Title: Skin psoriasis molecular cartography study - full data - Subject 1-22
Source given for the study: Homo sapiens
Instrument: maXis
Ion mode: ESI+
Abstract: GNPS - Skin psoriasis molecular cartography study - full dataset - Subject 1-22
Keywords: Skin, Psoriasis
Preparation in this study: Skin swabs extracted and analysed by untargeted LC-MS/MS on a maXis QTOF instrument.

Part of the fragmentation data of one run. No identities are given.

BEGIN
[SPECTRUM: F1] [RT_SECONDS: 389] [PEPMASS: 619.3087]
| Mass | intensity |
| :-: | :-: |
| 619.3109 | 100 |
| 617.3726 | 42 |
| 616.9873 | 25 |
| 616.3949 | 28 |
| 605.2568 | 23 |
| 500.3766 | 25 |
| 499.3525 | 22 |
| 338.1032 | 23 |
| 320.2537 | 60 |
| 304.9434 | 22 |
| 291.2276 | 43 |
| 246.1408 | 23 |
| 222.1419 | 23 |
| 221.1357 | 46 |
| 203.1302 | 24 |
| 199.1242 | 24 |
| 149.0973 | 24 |
| 121.0649 | 22 |
END

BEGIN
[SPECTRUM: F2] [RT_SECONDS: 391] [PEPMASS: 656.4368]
| Mass | intensity |
| :-: | :-: |
| 656.4429 | 55 |
| 654.3970 | 79 |
| 653.4116 | 60 |
| 653.3523 | 55 |
| 650.3983 | 63 |
| 584.8755 | 62 |
| 513.3691 | 62 |
| 456.3818 | 69 |
| 407.1948 | 57 |
| 313.1982 | 63 |
| 291.2310 | 53 |
| 288.0758 | 55 |
| 273.2106 | 56 |
| 228.1914 | 56 |
| 227.2015 | 100 |
| 196.1421 | 54 |
| 125.1298 | 68 |
| 107.0834 | 94 |
END

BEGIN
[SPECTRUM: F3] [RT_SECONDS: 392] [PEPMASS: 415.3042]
| Mass | intensity |
| :-: | :-: |
| 415.3033 | 100 |
| 413.1938 | 16 |
| 413.0928 | 21 |
| 401.2276 | 14 |
| 397.3030 | 15 |
| 352.9738 | 15 |
| 332.1762 | 18 |
| 314.8150 | 14 |
| 301.1382 | 14 |
| 289.0889 | 14 |
| 281.0737 | 17 |
| 263.2321 | 16 |
| 227.1355 | 16 |
| 217.1569 | 21 |
| 187.0245 | 18 |
| 171.0155 | 15 |
| 169.0196 | 24 |
| 105.0728 | 18 |
END

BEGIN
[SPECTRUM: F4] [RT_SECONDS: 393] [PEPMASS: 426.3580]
| Mass | intensity |
| :-: | :-: |
| 426.3576 | 100 |
| 423.2560 | 15 |
| 412.2934 | 14 |
| 408.1985 | 18 |
| 407.3449 | 18 |
| 385.1886 | 14 |
| 340.8629 | 15 |
| 322.3138 | 15 |
| 307.2564 | 15 |
| 307.1937 | 13 |
| 175.1084 | 15 |
| 165.0937 | 15 |
| 161.0926 | 14 |
| 144.1030 | 13 |
| 99.0900 | 19 |
| 97.0994 | 18 |
| 89.0574 | 14 |
| 85.0285 | 18 |
END

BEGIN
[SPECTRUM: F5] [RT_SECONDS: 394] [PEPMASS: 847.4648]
| Mass | intensity |
| :-: | :-: |
| 847.4642 | 100 |
| 844.7009 | 16 |
| 843.5342 | 15 |
| 808.0263 | 15 |
| 666.3897 | 15 |
| 635.9495 | 15 |
| 591.2224 | 19 |
| 559.2962 | 19 |
| 523.3628 | 14 |
| 507.2439 | 15 |
| 469.3321 | 16 |
| 431.1779 | 16 |
| 321.6632 | 17 |
| 291.1885 | 15 |
| 266.1496 | 17 |
| 245.1356 | 16 |
| 229.0813 | 19 |
| 211.1497 | 17 |
END

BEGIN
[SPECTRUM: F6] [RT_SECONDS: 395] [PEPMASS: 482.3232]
| Mass | intensity |
| :-: | :-: |
| 457.2697 | 14 |
| 410.1686 | 12 |
| 394.2301 | 12 |
| 391.3185 | 13 |
| 377.1968 | 14 |
| 338.2399 | 12 |
| 331.2457 | 13 |
| 312.3079 | 15 |
| 311.0732 | 13 |
| 310.3091 | 100 |
| 277.2175 | 13 |
| 263.1418 | 13 |
| 218.1893 | 13 |
| 203.0735 | 12 |
| 175.1004 | 13 |
| 163.0793 | 14 |
| 107.0711 | 12 |
| 103.0550 | 12 |
END

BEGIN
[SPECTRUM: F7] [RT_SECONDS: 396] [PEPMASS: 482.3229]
| Mass | intensity |
| :-: | :-: |
| 464.8248 | 14 |
| 464.3088 | 11 |
| 369.1667 | 12 |
| 311.3130 | 26 |
| 310.3111 | 100 |
| 308.2954 | 14 |
| 295.2322 | 11 |
| 292.0267 | 12 |
| 270.1337 | 11 |
| 248.1690 | 12 |
| 228.1372 | 13 |
| 203.1471 | 14 |
| 193.1632 | 11 |
| 167.1047 | 13 |
| 155.0938 | 11 |
| 149.0899 | 13 |
| 147.1134 | 11 |
| 135.1171 | 11 |
END

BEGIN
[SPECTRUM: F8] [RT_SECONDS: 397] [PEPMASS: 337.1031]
| Mass | intensity |
| :-: | :-: |
| 337.1013 | 100 |
| 335.2779 | 19 |
| 335.2160 | 20 |
| 321.2675 | 33 |
| 319.2826 | 54 |
| 309.2075 | 30 |
| 306.1528 | 37 |
| 296.1418 | 23 |
| 295.2223 | 32 |
| 287.2263 | 39 |
| 281.1172 | 34 |
| 276.9960 | 23 |
| 261.0533 | 25 |
| 252.0457 | 28 |
| 217.0867 | 29 |
| 173.1149 | 30 |
| 109.1049 | 33 |
| 103.0894 | 36 |
END

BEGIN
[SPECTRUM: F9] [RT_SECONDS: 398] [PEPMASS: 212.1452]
| Mass | intensity |
| :-: | :-: |
| 212.1458 | 100 |
| 195.1190 | 28 |
| 178.0220 | 18 |
| 170.0914 | 25 |
| 149.0589 | 31 |
| 131.9312 | 32 |
| 98.8804 | 3 |
END

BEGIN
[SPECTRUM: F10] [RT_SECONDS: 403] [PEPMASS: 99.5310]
| Mass | intensity |
| :-: | :-: |
| 97.0289 | 100 |
| 91.0249 | 55 |
| 88.0211 | 39 |
| 79.0220 | 59 |
END

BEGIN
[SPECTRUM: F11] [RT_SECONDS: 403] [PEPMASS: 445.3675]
| Mass | intensity |
| :-: | :-: |
| 445.3712 | 100 |
| 439.8192 | 25 |
| 427.3550 | 72 |
| 417.2284 | 23 |
| 411.9058 | 29 |
| 343.2650 | 31 |
| 288.2074 | 25 |
| 287.2497 | 22 |
| 273.1843 | 22 |
| 247.2461 | 23 |
| 213.1678 | 24 |
| 205.1611 | 25 |
| 204.9362 | 31 |
| 171.1196 | 24 |
| 163.1529 | 22 |
| 161.0976 | 22 |
| 156.1056 | 26 |
| 145.0998 | 22 |
END

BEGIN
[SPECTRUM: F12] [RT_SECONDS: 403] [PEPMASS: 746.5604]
| Mass | intensity |
| :-: | :-: |
| 746.5532 | 100 |
| 634.5312 | 25 |
| 504.9761 | 27 |
| 503.3737 | 27 |
| 499.3497 | 25 |
| 385.1935 | 26 |
| 353.2391 | 24 |
| 335.1758 | 25 |
| 304.8878 | 24 |
| 253.0501 | 24 |
| 227.1565 | 25 |
| 201.1122 | 27 |
| 189.1112 | 26 |
| 184.0750 | 42 |
| 177.1341 | 32 |
| 142.0935 | 25 |
| 133.0867 | 25 |
| 123.0746 | 24 |
END

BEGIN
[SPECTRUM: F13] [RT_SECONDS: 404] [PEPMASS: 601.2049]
| Mass | intensity |
| :-: | :-: |
| 601.2022 | 100 |
| 479.1713 | 18 |
| 415.2511 | 15 |
| 403.2972 | 12 |
| 395.2297 | 11 |
| 381.0961 | 27 |
| 371.2671 | 11 |
| 363.2971 | 14 |
| 353.2618 | 11 |
| 331.2315 | 12 |
| 307.2600 | 11 |
| 271.2657 | 11 |
| 233.0802 | 18 |
| 179.1086 | 11 |
| 142.0912 | 11 |
| 140.0700 | 12 |
| 133.1098 | 11 |
| 125.0943 | 11 |
END

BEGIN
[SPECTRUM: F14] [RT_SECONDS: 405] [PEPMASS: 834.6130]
| Mass | intensity |
| :-: | :-: |
| 834.6180 | 79 |
| 828.4291 | 39 |
| 782.5457 | 38 |
| 745.5357 | 41 |
| 679.4832 | 47 |
| 453.2278 | 38 |
| 437.3090 | 38 |
| 415.2859 | 37 |
| 389.2806 | 39 |
| 384.1788 | 40 |
| 376.2364 | 35 |
| 337.3122 | 36 |
| 315.2885 | 42 |
| 295.2291 | 40 |
| 177.1097 | 100 |
| 133.0879 | 39 |
| 123.0769 | 36 |
| 89.0593 | 36 |
END

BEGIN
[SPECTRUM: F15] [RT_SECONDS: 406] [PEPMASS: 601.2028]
| Mass | intensity |
| :-: | :-: |
| 601.2043 | 100 |
| 586.8149 | 11 |
| 583.3479 | 8 |
| 479.1711 | 9 |
| 425.1804 | 10 |
| 415.2477 | 11 |
| 283.1742 | 9 |
| 275.1636 | 8 |
| 233.0795 | 9 |
| 201.1575 | 8 |
| 177.1111 | 9 |
| 164.0812 | 9 |
| 163.1150 | 8 |
| 161.1154 | 10 |
| 133.0860 | 20 |
| 131.0854 | 12 |
| 127.1101 | 10 |
| 111.0823 | 9 |
END

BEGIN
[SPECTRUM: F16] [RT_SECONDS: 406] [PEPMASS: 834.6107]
| Mass | intensity |
| :-: | :-: |
| 834.6085 | 100 |
| 808.0021 | 24 |
| 776.9293 | 21 |
| 703.4133 | 24 |
| 698.9126 | 24 |
| 634.3714 | 22 |
| 406.2248 | 24 |
| 385.1653 | 26 |
| 383.1886 | 22 |
| 371.2365 | 22 |
| 355.2973 | 21 |
| 301.1748 | 21 |
| 297.2101 | 21 |
| 161.1330 | 21 |
| 159.1005 | 21 |
| 157.0983 | 22 |
| 133.0872 | 20 |
| 127.1549 | 22 |
END

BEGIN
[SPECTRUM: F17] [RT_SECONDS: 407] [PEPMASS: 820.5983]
| Mass | intensity |
| :-: | :-: |
| 820.5988 | 100 |
| 800.5730 | 27 |
| 774.9744 | 26 |
| 752.0034 | 28 |
| 644.3290 | 27 |
| 483.3022 | 28 |
| 469.1426 | 30 |
| 437.1551 | 28 |
| 414.2777 | 35 |
| 382.2524 | 30 |
| 323.1445 | 32 |
| 321.2231 | 32 |
| 213.1273 | 30 |
| 189.0139 | 29 |
| 171.1197 | 31 |
| 150.0943 | 32 |
| 117.0974 | 32 |
| 113.0647 | 43 |
END

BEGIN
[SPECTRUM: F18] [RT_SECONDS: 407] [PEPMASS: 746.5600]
| Mass | intensity |
| :-: | :-: |
| 746.5610 | 100 |
| 730.5328 | 19 |
| 672.3610 | 16 |
| 535.2632 | 16 |
| 534.2841 | 16 |
| 467.2972 | 16 |
| 415.2899 | 18 |
| 406.2047 | 16 |
| 371.2441 | 17 |
| 368.2701 | 18 |
| 277.1813 | 18 |
| 273.1713 | 18 |
| 184.0697 | 16 |
| 177.1114 | 24 |
| 136.1034 | 16 |
| 133.0860 | 31 |
| 97.0661 | 16 |
| 87.0447 | 17 |
END

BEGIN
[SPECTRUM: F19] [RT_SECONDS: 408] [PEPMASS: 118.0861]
| Mass | intensity |
| :-: | :-: |
| 118.0859 | 100 |
| 104.3385 | 15 |
END

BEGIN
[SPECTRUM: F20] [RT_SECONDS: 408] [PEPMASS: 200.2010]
| Mass | intensity |
| :-: | :-: |
| 200.2028 | 100 |
| 192.0598 | 32 |
| 183.0973 | 44 |
| 173.1201 | 50 |
| 128.9466 | 44 |
END

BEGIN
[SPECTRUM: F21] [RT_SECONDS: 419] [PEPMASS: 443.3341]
| Mass | intensity |
| :-: | :-: |
| 443.3342 | 100 |
| 427.3511 | 8 |
| 424.2523 | 8 |
| 389.2566 | 8 |
| 389.1718 | 10 |
| 347.3173 | 7 |
| 346.2237 | 8 |
| 344.1332 | 7 |
| 343.1677 | 12 |
| 301.2227 | 8 |
| 259.0337 | 11 |
| 189.1613 | 7 |
| 180.9862 | 9 |
| 179.0673 | 20 |
| 174.1415 | 8 |
| 164.1447 | 9 |
| 159.0202 | 7 |
| 109.1027 | 8 |
END

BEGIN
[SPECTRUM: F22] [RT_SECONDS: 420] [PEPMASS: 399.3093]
| Mass | intensity |
| :-: | :-: |
| 399.3138 | 100 |
| 397.3110 | 10 |
| 383.2479 | 7 |
| 381.3007 | 7 |
| 380.4510 | 8 |
| 337.2426 | 7 |
| 329.1939 | 7 |
| 321.2068 | 8 |
| 310.3130 | 7 |
| 284.1416 | 8 |
| 267.2045 | 8 |
| 253.2146 | 10 |
| 209.1037 | 8 |
| 201.9476 | 10 |
| 159.1155 | 7 |
| 155.0889 | 7 |
| 135.1179 | 8 |
| 97.0955 | 6 |
END

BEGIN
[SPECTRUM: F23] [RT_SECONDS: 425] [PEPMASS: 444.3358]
| Mass | intensity |
| :-: | :-: |
| 444.3381 | 100 |
| 439.8150 | 12 |
| 437.3628 | 13 |
| 426.3534 | 17 |
| 410.3258 | 12 |
| 404.2117 | 15 |
| 397.2476 | 15 |
| 348.3208 | 16 |
| 347.3155 | 53 |
| 335.1719 | 17 |
| 269.8040 | 12 |
| 252.2381 | 14 |
| 247.0242 | 16 |
| 191.1775 | 15 |
| 171.1014 | 15 |
| 150.1405 | 12 |
| 120.9906 | 13 |
| 89.0574 | 12 |
END

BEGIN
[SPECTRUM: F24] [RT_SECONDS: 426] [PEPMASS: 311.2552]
| Mass | intensity |
| :-: | :-: |
| 311.2562 | 100 |
| 309.2036 | 11 |
| 297.2955 | 12 |
| 295.2629 | 10 |
| 295.2220 | 20 |
| 291.0152 | 11 |
| 290.1985 | 15 |
| 287.1519 | 18 |
| 247.1304 | 19 |
| 156.0956 | 15 |
| 127.1100 | 19 |
| 111.1157 | 21 |
| 109.0010 | 2 |
END

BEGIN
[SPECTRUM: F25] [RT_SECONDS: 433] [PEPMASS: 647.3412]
| Mass | intensity |
| :-: | :-: |
| 647.3403 | 100 |
| 575.4855 | 7 |
| 570.4557 | 6 |
| 528.7839 | 5 |
| 528.3951 | 8 |
| 527.3912 | 17 |
| 505.3023 | 5 |
| 455.3249 | 5 |
| 453.3756 | 6 |
| 396.2437 | 5 |
| 333.2569 | 5 |
| 324.6756 | 7 |
| 265.1255 | 5 |
| 216.1796 | 7 |
| 205.1155 | 6 |
| 205.0842 | 5 |
| 165.0578 | 5 |
| 110.1080 | 6 |
END

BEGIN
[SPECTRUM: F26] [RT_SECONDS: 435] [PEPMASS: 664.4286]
| Mass | intensity |
| :-: | :-: |
| 662.4868 | 20 |
| 648.3917 | 20 |
| 644.4745 | 22 |
| 609.4451 | 16 |
| 585.4808 | 26 |
| 584.4694 | 100 |
| 574.7938 | 16 |
| 568.4466 | 18 |
| 567.4586 | 20 |
| 477.1157 | 16 |
| 427.3510 | 19 |
| 377.1889 | 18 |
| 302.1654 | 16 |
| 237.0779 | 17 |
| 229.1382 | 19 |
| 193.1576 | 16 |
| 147.0483 | 16 |
| 111.1219 | 21 |
END

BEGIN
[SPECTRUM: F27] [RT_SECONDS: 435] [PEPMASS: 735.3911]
| Mass | intensity |
| :-: | :-: |
| 735.3941 | 100 |
| 733.4340 | 12 |
| 732.9257 | 6 |
| 655.4903 | 7 |
| 652.4737 | 7 |
| 635.4634 | 8 |
| 633.4479 | 8 |
| 616.4443 | 12 |
| 615.4419 | 27 |
| 521.8812 | 6 |
| 521.3545 | 6 |
| 510.7870 | 6 |
| 410.3460 | 5 |
| 387.2944 | 6 |
| 367.2635 | 5 |
| 283.1146 | 6 |
| 253.1451 | 7 |
| 125.0942 | 6 |
END

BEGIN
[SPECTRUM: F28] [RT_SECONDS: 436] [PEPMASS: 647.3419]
| Mass | intensity |
| :-: | :-: |
| 647.3411 | 100 |
| 645.2930 | 13 |
| 640.8668 | 13 |
| 584.5007 | 14 |
| 528.3930 | 17 |
| 470.3361 | 13 |
| 458.3078 | 12 |
| 423.3401 | 11 |
| 409.3388 | 11 |
| 329.2337 | 14 |
| 287.1386 | 13 |
| 249.1253 | 13 |
| 225.1506 | 13 |
| 181.1175 | 14 |
| 149.1313 | 12 |
| 124.0846 | 11 |
| 109.1007 | 13 |
| 95.0864 | 11 |
END

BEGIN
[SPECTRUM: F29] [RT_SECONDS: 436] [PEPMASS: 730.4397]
| Mass | intensity |
| :-: | :-: |
| 728.4843 | 9 |
| 714.3959 | 8 |
| 635.4998 | 7 |
| 635.4475 | 11 |
| 634.4606 | 47 |
| 633.4529 | 100 |
| 576.3964 | 6 |
| 510.2974 | 7 |
| 491.3549 | 7 |
| 380.0557 | 7 |
| 279.1939 | 7 |
| 259.0496 | 7 |
| 211.1324 | 7 |
| 201.0898 | 7 |
| 151.1140 | 7 |
| 149.0974 | 7 |
| 140.0676 | 6 |
| 104.0686 | 7 |
END

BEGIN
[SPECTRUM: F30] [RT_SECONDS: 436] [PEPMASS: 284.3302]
| Mass | intensity |
| :-: | :-: |
| 284.3306 | 100 |
| 281.9143 | 7 |
| 281.0671 | 14 |
| 268.3041 | 12 |
| 251.0776 | 15 |
| 247.2212 | 12 |
| 247.1805 | 5 |
| 241.2130 | 16 |
| 219.2125 | 9 |
| 186.1062 | 11 |
| 139.1117 | 11 |
| 134.1116 | 9 |
| 127.1145 | 14 |
| 124.1178 | 14 |
| 123.1122 | 12 |
| 99.1197 | 10 |
| 97.1053 | 11 |
| 95.0883 | 14 |
END

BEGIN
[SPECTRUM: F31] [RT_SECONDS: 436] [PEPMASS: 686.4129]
| Mass | intensity |
| :-: | :-: |
| 683.4789 | 17 |
| 609.4016 | 11 |
| 592.4354 | 15 |
| 590.4299 | 16 |
| 589.4281 | 100 |
| 529.4243 | 11 |
| 482.3499 | 13 |
| 342.2369 | 12 |
| 309.2138 | 11 |
| 293.1763 | 12 |
| 273.2008 | 11 |
| 241.1327 | 12 |
| 227.1296 | 11 |
| 217.0428 | 13 |
| 207.0934 | 11 |
| 157.0858 | 11 |
| 133.0982 | 17 |
| 93.0752 | 11 |
END

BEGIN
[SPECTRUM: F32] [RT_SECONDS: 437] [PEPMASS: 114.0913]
| Mass | intensity |
| :-: | :-: |
| 114.0938 | 100 |
| 113.9649 | 19 |
END

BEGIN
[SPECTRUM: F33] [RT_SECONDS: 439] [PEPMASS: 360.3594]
| Mass | intensity |
| :-: | :-: |
| 360.3641 | 100 |
| 346.0056 | 26 |
| 333.1951 | 28 |
| 268.3084 | 26 |
| 249.1126 | 28 |
| 243.1743 | 29 |
| 228.0562 | 30 |
| 217.0749 | 30 |
| 215.1344 | 28 |
| 184.0696 | 29 |
| 163.1453 | 38 |
| 163.0793 | 31 |
| 157.0110 | 27 |
| 109.1006 | 25 |
| 95.0825 | 30 |
| 91.0533 | 37 |
| 90.9907 | 39 |
| 82.9432 | 26 |
END

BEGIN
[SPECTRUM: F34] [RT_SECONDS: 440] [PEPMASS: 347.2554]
| Mass | intensity |
| :-: | :-: |
| 347.2562 | 100 |
| 333.2986 | 46 |
| 332.2234 | 26 |
| 329.4031 | 34 |
| 311.3082 | 40 |
| 311.2416 | 29 |
| 309.9838 | 22 |
| 303.0213 | 33 |
| 302.0190 | 45 |
| 283.2744 | 32 |
| 277.8601 | 22 |
| 227.2045 | 30 |
| 125.0986 | 30 |
| 112.0944 | 30 |
| 110.9649 | 35 |
| 108.0938 | 29 |
| 91.0514 | 24 |
| 87.0446 | 22 |
END

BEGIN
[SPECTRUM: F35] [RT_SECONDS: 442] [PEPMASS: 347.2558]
| Mass | intensity |
| :-: | :-: |
| 347.2537 | 62 |
| 331.2860 | 40 |
| 331.2208 | 25 |
| 314.2773 | 23 |
| 313.2733 | 100 |
| 311.2980 | 22 |
| 305.1832 | 28 |
| 284.2994 | 22 |
| 258.1067 | 29 |
| 257.2539 | 31 |
| 240.2354 | 26 |
| 239.2392 | 48 |
| 185.1448 | 21 |
| 133.0845 | 28 |
| 132.9401 | 21 |
| 123.1136 | 33 |
| 110.1060 | 25 |
| 97.0975 | 26 |
END

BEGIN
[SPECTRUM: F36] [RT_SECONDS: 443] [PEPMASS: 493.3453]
| Mass | intensity |
| :-: | :-: |
| 493.3506 | 100 |
| 479.3854 | 28 |
| 461.3685 | 28 |
| 361.3179 | 33 |
| 353.2654 | 30 |
| 349.2787 | 38 |
| 305.1483 | 38 |
| 267.0551 | 30 |
| 253.1008 | 29 |
| 229.0421 | 38 |
| 189.1123 | 31 |
| 185.1366 | 28 |
| 165.9530 | 30 |
| 141.0598 | 30 |
| 140.0699 | 33 |
| 121.0999 | 46 |
| 107.0855 | 34 |
| 106.0737 | 32 |
END

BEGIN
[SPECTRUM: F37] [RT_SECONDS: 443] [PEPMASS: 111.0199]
| Mass | intensity |
| :-: | :-: |
| 109.0197 | 89 |
| 105.0117 | 72 |
| 96.0074 | 77 |
| 88.0230 | 100 |
| 87.0020 | 37 |
| 79.0185 | 80 |
END

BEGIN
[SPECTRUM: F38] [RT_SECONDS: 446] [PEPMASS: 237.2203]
| Mass | intensity |
| :-: | :-: |
| 219.2155 | 56 |
| 213.0896 | 54 |
| 163.0769 | 60 |
| 135.1177 | 51 |
| 135.0664 | 59 |
| 124.1156 | 52 |
| 109.1030 | 100 |
| 101.0948 | 37 |
END

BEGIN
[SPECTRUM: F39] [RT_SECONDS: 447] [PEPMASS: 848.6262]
| Mass | intensity |
| :-: | :-: |
| 848.6235 | 100 |
| 845.5464 | 55 |
| 831.5950 | 34 |
| 807.9879 | 68 |
| 601.4426 | 39 |
| 517.3285 | 33 |
| 517.1636 | 33 |
| 515.9031 | 45 |
| 515.4066 | 51 |
| 461.2826 | 46 |
| 331.2068 | 77 |
| 329.3076 | 46 |
| 323.8556 | 42 |
| 302.7150 | 37 |
| 258.9533 | 39 |
| 185.0119 | 36 |
| 184.0775 | 54 |
| 109.1049 | 33 |
END

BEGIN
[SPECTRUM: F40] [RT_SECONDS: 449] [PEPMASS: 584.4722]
| Mass | intensity |
| :-: | :-: |
| 584.4671 | 83 |
| 472.2519 | 28 |
| 419.2489 | 27 |
| 396.4713 | 31 |
| 391.3106 | 29 |
| 376.6912 | 33 |
| 371.2254 | 100 |
| 355.3157 | 28 |
| 301.1987 | 30 |
| 268.2225 | 30 |
| 231.1710 | 30 |
| 198.9893 | 27 |
| 183.0972 | 27 |
| 181.1575 | 28 |
| 179.1164 | 26 |
| 141.1165 | 31 |
| 133.0863 | 91 |
| 89.0611 | 41 |
END

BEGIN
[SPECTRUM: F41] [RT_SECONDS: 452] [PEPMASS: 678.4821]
| Mass | intensity |
| :-: | :-: |
| 678.4830 | 100 |
| 676.4435 | 13 |
| 669.5281 | 13 |
| 661.4203 | 10 |
| 592.4813 | 11 |
| 591.8572 | 11 |
| 453.3330 | 18 |
| 431.3631 | 13 |
| 370.1107 | 9 |
| 363.2435 | 10 |
| 349.2700 | 10 |
| 335.1646 | 9 |
| 291.2695 | 9 |
| 280.2675 | 10 |
| 195.1076 | 10 |
| 185.0958 | 10 |
| 109.0694 | 13 |
| 90.0657 | 10 |
END

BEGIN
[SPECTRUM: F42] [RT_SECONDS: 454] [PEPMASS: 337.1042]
| Mass | intensity |
| :-: | :-: |
| 337.1075 | 100 |
| 335.2411 | 19 |
| 335.1902 | 27 |
| 323.2585 | 8 |
| 319.1990 | 29 |
| 318.2846 | 19 |
| 317.1897 | 15 |
| 304.8773 | 23 |
| 300.8916 | 3 |
| 275.2713 | 19 |
| 266.1233 | 28 |
| 247.2428 | 24 |
| 183.1348 | 25 |
| 176.9889 | 27 |
| 165.1574 | 17 |
| 139.1092 | 28 |
END

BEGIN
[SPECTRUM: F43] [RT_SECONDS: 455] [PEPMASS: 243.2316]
| Mass | intensity |
| :-: | :-: |
| 243.2287 | 100 |
| 194.0623 | 31 |
| 182.0926 | 20 |
| 179.1431 | 25 |
| 161.1380 | 39 |
| 147.0773 | 24 |
| 145.1241 | 36 |
| 141.1732 | 30 |
| 127.1504 | 24 |
| 126.1012 | 19 |
| 103.0752 | 24 |
| 96.9310 | 25 |
| 89.0599 | 37 |
END

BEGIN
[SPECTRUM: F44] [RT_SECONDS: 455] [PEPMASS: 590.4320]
| Mass | intensity |
| :-: | :-: |
| 590.4342 | 100 |
| 477.2637 | 14 |
| 455.3207 | 13 |
| 400.2941 | 13 |
| 394.2934 | 16 |
| 351.3213 | 13 |
| 325.2099 | 14 |
| 312.0804 | 15 |
| 283.2543 | 20 |
| 283.1740 | 13 |
| 274.2533 | 15 |
| 265.1024 | 14 |
| 225.0939 | 13 |
| 184.0804 | 17 |
| 145.0950 | 16 |
| 133.0844 | 15 |
| 107.0855 | 13 |
| 99.0797 | 17 |
END

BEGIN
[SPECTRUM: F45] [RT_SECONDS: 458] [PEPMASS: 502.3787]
| Mass | intensity |
| :-: | :-: |
| 502.3795 | 100 |
| 499.7318 | 10 |
| 456.2330 | 11 |
| 453.3502 | 10 |
| 451.3546 | 10 |
| 379.2794 | 10 |
| 318.0791 | 12 |
| 314.2791 | 17 |
| 253.1481 | 9 |
| 245.1437 | 10 |
| 229.1293 | 11 |
| 227.1295 | 13 |
| 189.1149 | 11 |
| 181.1174 | 10 |
| 180.9729 | 9 |
| 148.1158 | 10 |
| 97.0641 | 12 |
| 93.0695 | 10 |
END

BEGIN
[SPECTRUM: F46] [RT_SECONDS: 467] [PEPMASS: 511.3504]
| Mass | intensity |
| :-: | :-: |
| 509.3463 | 45 |
| 496.9622 | 40 |
| 493.4187 | 37 |
| 430.9294 | 38 |
| 339.2494 | 38 |
| 318.6996 | 39 |
| 300.2263 | 46 |
| 235.7879 | 44 |
| 232.1315 | 36 |
| 219.1327 | 44 |
| 210.1167 | 38 |
| 196.0834 | 37 |
| 188.1019 | 85 |
| 177.1114 | 71 |
| 166.0903 | 42 |
| 133.0857 | 100 |
| 117.0907 | 37 |
| 89.0591 | 59 |
END

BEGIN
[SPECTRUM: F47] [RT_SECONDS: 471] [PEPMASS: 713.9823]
| Mass | intensity |
| :-: | :-: |
| 713.9724 | 100 |
| 712.0089 | 63 |
| 711.5070 | 71 |
| 703.4844 | 34 |
| 694.4466 | 33 |
| 633.4498 | 38 |
| 511.3979 | 32 |
| 396.2771 | 35 |
| 395.2852 | 36 |
| 357.3389 | 38 |
| 340.2133 | 38 |
| 283.2742 | 33 |
| 221.1356 | 71 |
| 183.1052 | 39 |
| 133.0862 | 54 |
| 97.0993 | 39 |
| 91.0609 | 36 |
| 89.0686 | 39 |
END

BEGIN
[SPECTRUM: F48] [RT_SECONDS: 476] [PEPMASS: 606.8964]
| Mass | intensity |
| :-: | :-: |
| 606.8982 | 67 |
| 604.9203 | 16 |
| 604.4180 | 100 |
| 604.3577 | 14 |
| 603.9142 | 75 |
| 595.8973 | 30 |
| 595.3983 | 49 |
| 374.2686 | 13 |
| 344.2599 | 23 |
| 323.1696 | 14 |
| 277.1516 | 23 |
| 249.1003 | 14 |
| 221.1743 | 15 |
| 177.1135 | 19 |
| 167.0998 | 14 |
| 144.0774 | 31 |
| 133.0834 | 20 |
| 89.0582 | 19 |
END

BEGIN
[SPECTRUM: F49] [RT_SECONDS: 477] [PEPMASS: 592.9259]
| Mass | intensity |
| :-: | :-: |
| 590.8902 | 52 |
| 590.3860 | 53 |
| 589.8890 | 53 |
| 588.0388 | 35 |
| 582.3737 | 63 |
| 581.8869 | 73 |
| 562.3618 | 100 |
| 553.4010 | 32 |
| 472.2784 | 36 |
| 416.2142 | 34 |
| 276.1596 | 35 |
| 221.1376 | 63 |
| 188.1077 | 32 |
| 141.1662 | 33 |
| 133.0850 | 41 |
| 117.0897 | 55 |
| 104.1112 | 36 |
| 89.0593 | 57 |
END

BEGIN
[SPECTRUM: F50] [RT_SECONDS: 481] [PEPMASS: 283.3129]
| Mass | intensity |
| :-: | :-: |
| 283.3119 | 27 |
| 265.2985 | 100 |
| 247.2855 | 76 |
| 191.2128 | 20 |
| 185.1869 | 20 |
| 171.1684 | 25 |
| 163.1779 | 28 |
| 153.1544 | 44 |
| 149.1573 | 19 |
| 139.1346 | 22 |
| 125.1151 | 25 |
| 123.1369 | 20 |
| 115.0944 | 34 |
| 111.1377 | 19 |
| 111.0987 | 24 |
| 109.1181 | 30 |
| 97.1183 | 27 |
| 85.1162 | 36 |
END

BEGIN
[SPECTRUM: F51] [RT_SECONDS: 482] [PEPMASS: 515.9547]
| Mass | intensity |
| :-: | :-: |
| 515.9618 | 59 |
| 507.9390 | 68 |
| 507.4378 | 84 |
| 505.9626 | 46 |
| 505.4714 | 50 |
| 495.4661 | 33 |
| 483.4516 | 49 |
| 395.2979 | 45 |
| 313.3264 | 100 |
| 245.1812 | 58 |
| 221.1790 | 40 |
| 199.1586 | 33 |
| 189.1467 | 40 |
| 177.1387 | 37 |
| 144.1041 | 49 |
| 133.1080 | 54 |
| 97.1162 | 41 |
| 89.0757 | 42 |
END

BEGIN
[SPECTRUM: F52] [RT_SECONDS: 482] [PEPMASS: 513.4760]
| Mass | intensity |
| :-: | :-: |
| 507.4363 | 100 |
| 505.4643 | 58 |
| 504.9521 | 55 |
| 481.4352 | 53 |
| 395.2935 | 43 |
| 384.7997 | 59 |
| 384.2972 | 57 |
| 313.3253 | 43 |
| 300.7888 | 48 |
| 278.2729 | 42 |
| 254.1832 | 47 |
| 177.1440 | 50 |
| 159.8737 | 47 |
| 153.1265 | 46 |
| 136.1386 | 43 |
| 133.1081 | 50 |
| 113.1541 | 49 |
| 85.1186 | 47 |
END

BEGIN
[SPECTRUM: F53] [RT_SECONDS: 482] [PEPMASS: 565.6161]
| Mass | intensity |
| :-: | :-: |
| 548.6022 | 28 |
| 485.4649 | 100 |
| 426.4108 | 26 |
| 338.3351 | 22 |
| 323.2719 | 22 |
| 309.3448 | 28 |
| 283.3143 | 52 |
| 266.1729 | 23 |
| 265.3043 | 56 |
| 195.2055 | 23 |
| 187.1733 | 22 |
| 151.1426 | 23 |
| 147.0907 | 26 |
| 135.1383 | 28 |
| 129.1101 | 22 |
| 121.1199 | 24 |
| 97.1260 | 28 |
| 91.0881 | 29 |
END

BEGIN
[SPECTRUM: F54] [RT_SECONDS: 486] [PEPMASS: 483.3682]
| Mass | intensity |
| :-: | :-: |
| 483.3679 | 100 |
| 481.3732 | 10 |
| 369.3160 | 7 |
| 240.2290 | 8 |
| 239.2502 | 8 |
| 239.1442 | 7 |
| 171.1047 | 13 |
| 143.0691 | 7 |
| 135.0787 | 7 |
| 133.0845 | 9 |
| 127.1437 | 7 |
| 126.1015 | 14 |
| 125.0969 | 13 |
| 110.1017 | 8 |
| 107.0835 | 7 |
| 97.1014 | 14 |
| 96.0893 | 8 |
| 85.1062 | 8 |
END

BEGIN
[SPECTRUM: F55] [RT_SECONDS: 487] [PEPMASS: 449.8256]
| Mass | intensity |
| :-: | :-: |
| 448.3248 | 31 |
| 447.3139 | 33 |
| 447.0234 | 43 |
| 430.3195 | 30 |
| 421.3153 | 34 |
| 394.2223 | 32 |
| 381.2950 | 100 |
| 377.2394 | 33 |
| 326.6991 | 33 |
| 219.1359 | 28 |
| 192.1865 | 33 |
| 189.0002 | 32 |
| 170.1069 | 29 |
| 164.1550 | 39 |
| 159.0779 | 29 |
| 145.0807 | 27 |
| 109.0654 | 30 |
| 90.9837 | 46 |
END

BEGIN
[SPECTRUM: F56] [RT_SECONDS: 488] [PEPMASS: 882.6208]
| Mass | intensity |
| :-: | :-: |
| 882.6265 | 30 |
| 878.5850 | 34 |
| 788.6089 | 31 |
| 694.9447 | 35 |
| 682.8345 | 26 |
| 529.3647 | 29 |
| 523.3600 | 34 |
| 522.3500 | 100 |
| 521.3418 | 58 |
| 504.3242 | 25 |
| 384.3111 | 33 |
| 382.3036 | 33 |
| 381.3004 | 65 |
| 351.7462 | 29 |
| 289.1768 | 28 |
| 232.0878 | 31 |
| 162.9060 | 62 |
| 149.0997 | 26 |
END

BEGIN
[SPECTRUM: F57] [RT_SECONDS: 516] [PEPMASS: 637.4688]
| Mass | intensity |
| :-: | :-: |
| 635.5000 | 64 |
| 635.4596 | 59 |
| 635.4508 | 74 |
| 634.4365 | 46 |
| 626.3410 | 44 |
| 576.3889 | 49 |
| 554.8769 | 86 |
| 554.3774 | 100 |
| 483.3156 | 43 |
| 307.1869 | 42 |
| 225.0732 | 54 |
| 206.1192 | 49 |
| 167.1076 | 50 |
| 164.1500 | 43 |
| 163.1502 | 46 |
| 154.0954 | 58 |
| 121.0979 | 47 |
| 107.9679 | 46 |
END

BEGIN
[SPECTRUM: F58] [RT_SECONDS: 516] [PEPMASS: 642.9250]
| Mass | intensity |
| :-: | :-: |
| 640.4498 | 82 |
| 626.4703 | 60 |
| 625.4693 | 100 |
| 562.3613 | 45 |
| 483.3716 | 75 |
| 459.7605 | 47 |
| 397.2361 | 46 |
| 388.2446 | 60 |
| 372.2063 | 44 |
| 297.0732 | 47 |
| 263.3066 | 46 |
| 245.1385 | 64 |
| 227.1262 | 93 |
| 217.1542 | 46 |
| 211.1354 | 64 |
| 204.0296 | 44 |
| 177.1056 | 72 |
| 143.1049 | 46 |
END

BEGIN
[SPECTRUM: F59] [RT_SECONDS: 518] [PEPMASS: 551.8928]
| Mass | intensity |
| :-: | :-: |
| 551.8971 | 58 |
| 549.3732 | 43 |
| 544.3832 | 34 |
| 543.8828 | 100 |
| 543.3906 | 87 |
| 540.9094 | 44 |
| 527.9935 | 33 |
| 518.3403 | 33 |
| 417.2417 | 33 |
| 341.3441 | 32 |
| 292.7271 | 34 |
| 199.1465 | 34 |
| 178.1122 | 34 |
| 133.0856 | 63 |
| 129.0629 | 38 |
| 122.0622 | 41 |
| 113.1281 | 32 |
| 89.0586 | 67 |
END

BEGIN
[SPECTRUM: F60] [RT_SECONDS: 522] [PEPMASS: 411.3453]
| Mass | intensity |
| :-: | :-: |
| 411.3443 | 100 |
| 409.3331 | 3 |
| 399.7997 | 3 |
| 325.0485 | 3 |
| 301.1921 | 3 |
| 301.1453 | 6 |
| 272.8134 | 3 |
| 267.2079 | 3 |
| 258.8161 | 3 |
| 250.8037 | 3 |
| 241.2409 | 3 |
| 240.2400 | 4 |
| 230.2140 | 3 |
| 199.1410 | 3 |
| 189.0058 | 3 |
| 145.1071 | 4 |
| 139.0719 | 4 |
| 94.0406 | 4 |
END
